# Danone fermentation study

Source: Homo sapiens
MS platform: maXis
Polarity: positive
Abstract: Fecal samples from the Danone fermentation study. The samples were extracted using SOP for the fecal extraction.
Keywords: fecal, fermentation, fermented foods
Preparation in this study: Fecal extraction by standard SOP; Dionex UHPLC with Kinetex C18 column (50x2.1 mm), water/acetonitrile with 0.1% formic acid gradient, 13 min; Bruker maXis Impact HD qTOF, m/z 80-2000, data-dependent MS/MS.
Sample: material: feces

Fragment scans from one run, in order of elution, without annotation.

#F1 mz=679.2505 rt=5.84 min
strong (>30%): 337.1042 365.1353
medium (5-30%): 338.1082 366.1406
weak (<5%): 339.1078 676.4026 676.9050 677.4114

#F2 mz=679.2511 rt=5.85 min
strong (>30%): 337.1038 365.1351
medium (5-30%): 338.1072 366.1377
weak (<5%): 242.2829 339.1117 367.1383 676.3994

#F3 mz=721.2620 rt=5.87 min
strong (>30%): 365.1371 366.1362 379.1161
medium (5-30%): 163.0730 367.1328 380.1195
weak (<5%): 121.0608 140.0924 177.1116 362.2760 377.2063 380.0771 381.1190 403.2008 484.7450 500.2873 526.4255 551.3544 717.4509 717.9576 718.4399 719.2981

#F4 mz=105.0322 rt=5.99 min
strong (>30%): 105.0329
medium (5-30%): 77.0368 95.0483
weak (<5%): 96.0515

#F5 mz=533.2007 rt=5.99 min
strong (>30%): 362.1275
medium (5-30%): 105.0323 163.0748 363.1316 399.1114 503.1377
weak (<5%): 149.0583 164.0781 179.0022 197.0116 215.0222 301.1079 381.1025 504.1382 521.1487

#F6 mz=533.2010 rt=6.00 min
strong (>30%): 362.1279
medium (5-30%): 105.0322 163.0745 363.1317 399.1118 503.1372
weak (<5%): 164.0788 179.0010 197.0116 215.0229 301.1085 504.1411 521.1489

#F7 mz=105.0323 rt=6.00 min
strong (>30%): 105.0328
medium (5-30%): 77.0369 95.0477

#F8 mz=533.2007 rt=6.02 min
strong (>30%): 362.1277
medium (5-30%): 105.0324 163.0744 363.1308 399.1107 503.1375 504.1412 521.1458
weak (<5%): 179.0007 197.0116 215.0215 301.1094 364.1249 381.1008 400.1156

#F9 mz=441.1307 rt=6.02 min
strong (>30%): 163.0739
medium (5-30%): 101.0699 105.0328 164.0777 343.1547

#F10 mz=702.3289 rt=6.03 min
strong (>30%): 163.0747 365.1360
medium (5-30%): 343.1540
weak (<5%): 164.0780 344.1575 360.1809 366.1392

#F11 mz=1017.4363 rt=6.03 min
strong (>30%): 675.2878 676.2889
medium (5-30%): 163.0744 365.1328 375.0426 553.2528 677.2896 693.2986 1013.6091 1014.1095 1014.6095 1015.1094 1017.4337
weak (<5%): 294.9771 295.0851 393.0544 497.0812 554.2545 678.2917 1014.0326 1015.6136

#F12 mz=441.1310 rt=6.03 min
strong (>30%): 163.0748
medium (5-30%): 101.0687 105.0315 164.0792
weak (<5%): 100.1114 111.0489 121.0638 135.1173 162.9761 169.0949 279.2343 333.7190 343.1514 438.3520 438.7971

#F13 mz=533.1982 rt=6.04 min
strong (>30%): 362.1276
medium (5-30%): 105.0326 163.0753 301.1100 363.1307 399.1092 503.1377 504.1422 521.1495
weak (<5%): 160.9908 164.0781 179.0005 197.0099 215.0222 319.0471 364.1222 381.1011 400.1129 522.1469

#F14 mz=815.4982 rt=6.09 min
strong (>30%): 813.0132 813.5129 815.4899
medium (5-30%): 89.0581 133.0843 177.1104 221.1368
weak (<5%): 85.0994 87.0438 121.0633 131.0678 155.0989 165.0903 175.0974 243.1507 247.2029 265.1639 287.1766 291.2313 309.1912 451.2284 772.4336 772.9324 804.5094 805.0020 811.5295 812.0331 812.4747

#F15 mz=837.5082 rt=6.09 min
strong (>30%): 835.0232 835.5248 837.5029
medium (5-30%): 89.0586 133.0854 177.1122 247.2054 834.4992
weak (<5%): 85.0999 87.0427 121.0645 131.0688 144.0756 166.0898 175.0949 221.1391 243.1561 248.2072 291.2319 309.1874 407.2076 451.2330 495.2534 794.4512 794.9525 826.5190 827.0158 833.5531

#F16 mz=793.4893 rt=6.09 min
strong (>30%): 133.0846 790.9981 791.4999
medium (5-30%): 85.0998 87.0417 89.0583 124.0790 131.0696 166.0905 175.0962 177.1134 199.1252 221.1376 243.1518 247.2060 265.1655 287.1809 291.2323 335.2581 407.2069 451.2301 750.4243 782.4821 782.9975 790.4642
weak (<5%): 121.0636 127.1451 309.1937

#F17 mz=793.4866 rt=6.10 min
strong (>30%): 790.9973 791.5000 793.4753
medium (5-30%): 89.0581 133.0846 177.1107 221.1371 291.2315
weak (<5%): 87.0430 131.0696 144.0761 165.0907 166.0902 175.0955 199.1250 243.1509 247.2051 265.1651 292.2356 309.1901 407.2044 451.2303 750.4227 782.4805 782.9830 783.4841 789.5216 790.4568

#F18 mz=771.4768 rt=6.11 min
strong (>30%): 89.0577 133.0847 768.9836 769.4879
medium (5-30%): 85.0992 87.0426 102.0663 121.0643 131.0690 134.0890 144.0751 165.0904 166.0904 175.0961 177.1120 199.1246 221.1373 243.1506 247.2062 265.1632 291.2306 335.2574 407.2044 451.2286 495.2555 760.4689 760.9695 768.4547

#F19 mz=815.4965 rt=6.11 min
strong (>30%): 813.0095 813.5134 815.4890
medium (5-30%): 89.0581 133.0849 177.1113 247.2047
weak (<5%): 85.0993 87.0413 121.0627 124.0803 131.0694 175.0955 199.1232 221.1407 265.1657 291.2305 292.2346 335.2596 407.2018 451.2278 495.2601 772.4365 772.9352 804.4982 804.9937 811.5420 812.4825

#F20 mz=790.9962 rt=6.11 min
strong (>30%): 133.0852 790.9961
medium (5-30%): 85.0997 87.0433 89.0578 121.0619 124.0809 131.0699 144.0767 175.0970 177.1118 221.1368 243.1515 247.2053 265.1666 291.2310 407.2018 451.2295 782.9884 788.5220 789.0239
weak (<5%): 117.0904 147.0795 165.0900 166.0900 780.5120 782.4802 783.4862

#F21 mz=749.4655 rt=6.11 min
strong (>30%): 89.0583 133.0851 177.1119 746.9725 747.4743
medium (5-30%): 85.0994 87.0416 102.0661 121.0637 124.0801 131.0699 165.0898 175.0948 199.1242 221.1374 243.1516 247.2038 265.1649 291.2320 738.4625 738.9598 739.4618 746.4393
weak (<5%): 155.0987 166.0910 287.1755 335.2582 407.1995

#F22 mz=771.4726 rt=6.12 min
strong (>30%): 768.9839 769.4863 771.4625
medium (5-30%): 89.0584 133.0847 177.1117 291.2314
weak (<5%): 85.0994 87.0421 121.0634 124.0794 131.0700 147.0789 165.0882 175.0939 199.1265 221.1382 243.1516 247.2047 248.2068 265.1633 407.2020 451.2317 495.2578 760.4677 760.9763 767.5154 768.4556

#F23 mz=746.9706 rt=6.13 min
strong (>30%): 89.0581 133.0844 746.9705
medium (5-30%): 87.0424 121.0635 131.0693 165.0900 177.1113 199.1246 221.1372 243.1523 247.2039 265.1644 291.2302 451.2314 738.4542 738.9587 744.4935 744.9937
weak (<5%): 102.0664 117.0889 146.0921 155.0989 166.0887 175.0961 407.2025 736.4787 739.4606

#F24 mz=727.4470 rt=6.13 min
strong (>30%): 724.9585 725.4591 727.4365
medium (5-30%): 89.0584 133.0843 177.1108 221.1376 291.2322
weak (<5%): 85.0995 87.0429 121.0638 127.1465 131.0692 144.0771 155.0984 165.0903 175.0963 199.1245 243.1510 247.2056 265.1657 309.1917 335.2575 664.3944 716.4440 716.9460 717.4445 724.4264

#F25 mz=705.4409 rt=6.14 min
strong (>30%): 89.0583 133.0850 177.1116 702.9446 703.4462
medium (5-30%): 85.1006 87.0421 102.0665 121.0630 124.0800 127.1461 131.0694 144.0769 155.0988 165.0909 175.0966 199.1241 221.1381 243.1521 247.2041 265.1635 291.2310 309.1908 365.1349 407.2047 694.4330 694.9305 702.4125

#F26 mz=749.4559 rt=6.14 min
strong (>30%): 746.9701 747.4744 749.4504
medium (5-30%): 89.0582 133.0854 177.1119 247.2047
weak (<5%): 85.0996 87.0420 121.0632 127.1472 131.0695 147.0787 165.0911 199.1237 221.1379 243.1504 265.1617 287.1805 291.2323 359.2946 407.2023 451.2283 495.2557 738.4567 738.9589 739.4650 746.4419

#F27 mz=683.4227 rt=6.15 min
strong (>30%): 133.0851 680.9319 681.4335
medium (5-30%): 85.1001 87.0426 89.0580 121.0641 124.0796 155.0988 165.0907 175.0964 177.1112 199.1251 221.1376 243.1513 247.2042 265.1641 291.2316 335.2577 672.4194 672.9194 680.4007
weak (<5%): 127.1470 131.0692 147.0798 209.1158 309.1904 673.4263

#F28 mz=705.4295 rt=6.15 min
strong (>30%): 702.9435 705.4235
medium (5-30%): 89.0582 133.0846 177.1107 221.1374 247.2059 291.2312 703.4475
weak (<5%): 85.0996 87.0420 121.0643 144.0762 155.0975 165.0893 175.0946 199.1249 243.1500 265.1632 335.2582 365.1360 407.2061 451.2310 495.2555 694.4313 694.9323 695.4373 702.4174

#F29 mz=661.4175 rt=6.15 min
strong (>30%): 89.0580 133.0846 177.1115 221.1380 658.9187 659.4195
medium (5-30%): 85.0995 87.0430 102.0664 121.0638 127.1460 131.0697 147.0791 155.0985 165.0910 175.0964 199.1251 209.1177 243.1519 247.2044 265.1643 287.1769 291.2306 309.1895 335.2565 650.4031 650.9037 658.3895

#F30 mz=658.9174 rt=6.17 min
strong (>30%): 133.0847 658.9180
medium (5-30%): 85.0998 87.0420 89.0584 121.0634 155.0981 177.1113 199.1262 221.1376 243.1534 247.2057 265.1648 291.2324 407.2015 647.9297 650.4061 650.9080 651.4058 656.4378 656.9415
weak (<5%): 117.0895 165.0900 166.0898 175.0963 333.2158 451.2310 648.4310

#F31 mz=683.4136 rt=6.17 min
strong (>30%): 680.9324 683.4105
medium (5-30%): 89.0581 133.0850 177.1114 221.1382 681.4339
weak (<5%): 85.0997 87.0424 121.0637 124.0797 131.0696 144.0755 155.0983 165.0908 175.0977 199.1234 209.1178 243.1517 247.2048 265.1625 291.2315 365.1357 451.2261 672.4185 672.9233 673.4223 680.3994

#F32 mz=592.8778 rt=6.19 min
strong (>30%): 89.0582 133.0852 592.8790
medium (5-30%): 85.0989 87.0423 121.0639 127.1457 155.0996 165.0903 166.0901 177.1120 199.1241 221.1366 232.1295 243.1501 247.2052 291.2327 292.2363 451.2292 495.2551 521.2961 581.8888 582.3874 584.3668 584.8694 585.3704 590.4048 590.9067

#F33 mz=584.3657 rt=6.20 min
strong (>30%): 89.0584 133.0842 177.1113 581.3298
medium (5-30%): 85.0990 87.0427 121.0644 127.1479 149.0956 165.0901 166.0887 188.1017 210.1151 221.1388 232.1283 247.2035 254.1440 289.1893 291.2292 333.2134 335.2556 407.2017 451.2273 495.2544 521.2955 581.8315 582.3318 584.3669

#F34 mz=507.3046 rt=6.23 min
strong (>30%): 507.3043
medium (5-30%): 85.0995 89.0591 121.0635 133.0854 177.1128 188.1033 504.8211
weak (<5%): 102.0659 124.0804 127.1455 155.0976 165.0922 166.0900 199.1223 209.1189 221.1394 243.1539 247.2074 291.2318 311.2047 433.2434 433.7401 451.2272 496.3104 496.8025 504.2984 505.2995

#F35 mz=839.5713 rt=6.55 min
strong (>30%): 839.5715
weak (<5%): 89.0590 133.0850 177.1120 501.2604 835.6202 836.6203 837.6367

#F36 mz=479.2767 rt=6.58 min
strong (>30%): 136.9984 219.0044 349.1408 405.2033 465.3793 479.2771
medium (5-30%): 89.0581 133.0843 147.0185 191.0099 193.0615 200.9924 220.0076 237.0151 249.1248 275.0675 283.1727 293.0773 350.1446 406.2059 423.2143 424.2188
weak (<5%): 145.0034 163.0156 172.9988 177.1119 466.3796 477.3186

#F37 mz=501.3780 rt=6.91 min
strong (>30%): 501.3746
medium (5-30%): 499.3749
weak (<5%): 85.1040 95.0474 115.0730 117.0929 134.0961 135.0402 173.0751 190.1144 191.1263 210.1212 220.0936 270.9245 276.1410 277.0894 279.2357 299.2074 308.2324 344.2209 401.6768 409.1150 441.3148 493.3435 498.2682 498.3240 499.1581 499.2775

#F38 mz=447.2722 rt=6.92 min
strong (>30%): 444.3362 445.3406 447.2711
medium (5-30%): 427.3534 445.2343
weak (<5%): 99.0450 165.0875 195.0639 289.2079 359.0219 409.3496 428.3558 429.3800 431.3574 443.3353 445.1153

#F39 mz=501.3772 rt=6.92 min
strong (>30%): 501.3764
medium (5-30%): 499.3705
weak (<5%): 89.0581 113.1351 115.0756 117.0903 127.1495 146.1133 149.0424 150.0639 165.0745 166.0924 175.1368 223.0948 227.0874 261.1093 262.1115 292.2979 310.9813 351.1449 366.1372 390.8730 395.6713 411.1509 446.1362 485.3268 498.3551 499.2844

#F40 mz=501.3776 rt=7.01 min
strong (>30%): 501.3759
medium (5-30%): 499.3736
weak (<5%): 105.0185 117.0904 121.1003 134.0776 140.0395 147.0667 155.0137 155.0982 161.1299 175.1398 184.1370 195.0080 226.9559 237.1299 273.2756 285.1947 376.2511 404.8647 473.4164 481.3739 485.3716 497.9820 498.2570 498.3177 499.1962

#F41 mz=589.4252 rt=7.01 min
strong (>30%): 589.4280
medium (5-30%): 409.3438
weak (<5%): 83.0103 109.0632 111.1081 133.0872 135.0744 143.0819 188.1173 204.9936 227.1183 291.2229 315.1724 389.4430 410.3488 411.3673 417.3847 427.3637 429.3932 439.3569 467.3307 496.2627 504.1501 537.3817 560.1223 573.4700 586.2523 587.4135

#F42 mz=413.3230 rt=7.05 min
strong (>30%): 413.3241
medium (5-30%): 411.3608
weak (<5%): 97.0962 107.0813 113.1292 121.1004 125.1305 127.1143 129.0696 133.0640 135.0786 145.0990 148.0708 149.0581 159.1209 173.1308 175.0953 191.1796 203.1753 215.1368 254.0953 261.0828 275.2745 276.2743 393.1813 395.3091 402.3078 411.3057

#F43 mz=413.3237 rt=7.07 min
strong (>30%): 413.3243
medium (5-30%): 411.3631
weak (<5%): 83.0836 95.0848 97.0988 99.0789 121.0988 135.1172 139.1252 149.0585 149.0941 157.1036 160.1173 161.1329 163.1138 178.1675 205.2020 217.1582 230.1583 253.2083 261.2568 285.2654 359.0096 369.8416 393.3342 396.2937 411.2497 411.3024

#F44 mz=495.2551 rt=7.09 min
strong (>30%): 495.2569
medium (5-30%): 155.0090 229.0446 322.3477 383.1283 439.1921 479.3995 493.3366
weak (<5%): 81.0707 97.0973 200.1231 201.1645 209.1363 221.1387 243.1530 283.1770 291.2180 384.1487 401.3181 423.2849 429.3443 437.3413 461.3382 465.3836 492.3369 492.7774 493.2788 493.4092

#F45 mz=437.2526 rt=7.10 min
strong (>30%): 437.2483
medium (5-30%): 79.0550 109.0987 113.1339 123.1159 125.0932 133.0877 142.9474 147.1141 148.9888 152.1150 163.1457 165.1000 198.2355 201.1191 232.1764 239.1437 249.0576 263.1990 271.1603 307.2656 321.2469 341.3046 409.3403 418.3162 419.3292 421.2928 435.3678

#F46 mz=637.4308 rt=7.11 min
strong (>30%): 325.1999 337.1033 637.4306
medium (5-30%): 117.0508 149.0607 233.1875 326.1789 326.2005 333.2513 338.1090 634.4632 635.4119
weak (<5%): 85.0969 156.0795 163.0674 164.9287 168.0844 180.9078 239.1678 277.2485 311.1736 337.0580 494.2762 510.2939 619.8772 634.3451 635.3193 635.3587

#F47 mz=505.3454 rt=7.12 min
strong (>30%): 502.3778 505.3493
medium (5-30%): 101.0581 109.0957 124.1128 136.0524 138.0505 279.2263 343.2145 408.3095 425.3385 503.2733 503.3272 503.3779
weak (<5%): 79.0550 91.0505 116.1106 156.0574 183.0614 217.2060 236.0976 261.2189 280.2422 353.1700 359.2941 411.3579 476.3331 489.3965

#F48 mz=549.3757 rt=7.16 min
strong (>30%): 549.3719
medium (5-30%): 546.4042 547.3642 547.4004
weak (<5%): 84.0894 95.0844 97.0629 131.0732 142.0574 150.0715 163.0710 171.0702 184.1057 185.1147 186.0965 189.1354 233.0793 243.1218 243.1614 267.0685 299.3708 307.0572 337.1046 420.0445 446.3931 447.2882 489.6890 546.3161

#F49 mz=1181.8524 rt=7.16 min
strong (>30%): 411.3621 412.3630 591.4274 592.4301
medium (5-30%): 393.3561 413.3720 429.3727 430.3769 1178.9930
weak (<5%): 205.0599 243.2838 337.1025 406.1902 427.3697 430.2448 460.2523 475.2729 511.2317 524.3437 593.4324 618.5639 628.4159 699.4709 967.1599 1044.6840 1111.4884 1178.5253 1179.4707

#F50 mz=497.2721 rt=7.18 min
strong (>30%): 495.2569 497.2714
medium (5-30%): 385.1445 441.2082 494.5672 495.5702
weak (<5%): 89.0558 101.0591 117.0888 133.0844 173.0199 283.1779 315.1778 316.1806 329.0885 344.1168 365.1907 383.1258 393.1913 439.1960 440.2076 442.2058 479.3893 494.3300 494.4675 495.3217 495.3636 495.5300

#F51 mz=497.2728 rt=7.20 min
strong (>30%): 497.2734
medium (5-30%): 385.1483 441.2115 494.5628 495.2579
weak (<5%): 99.0765 101.0564 109.0988 133.0880 283.1680 315.1793 316.1819 320.2677 329.0900 365.1523 365.1935 386.1512 393.2009 394.1916 402.9250 439.2032 442.2118 480.4038 483.3679 495.1981 495.3297 495.3811 495.5727
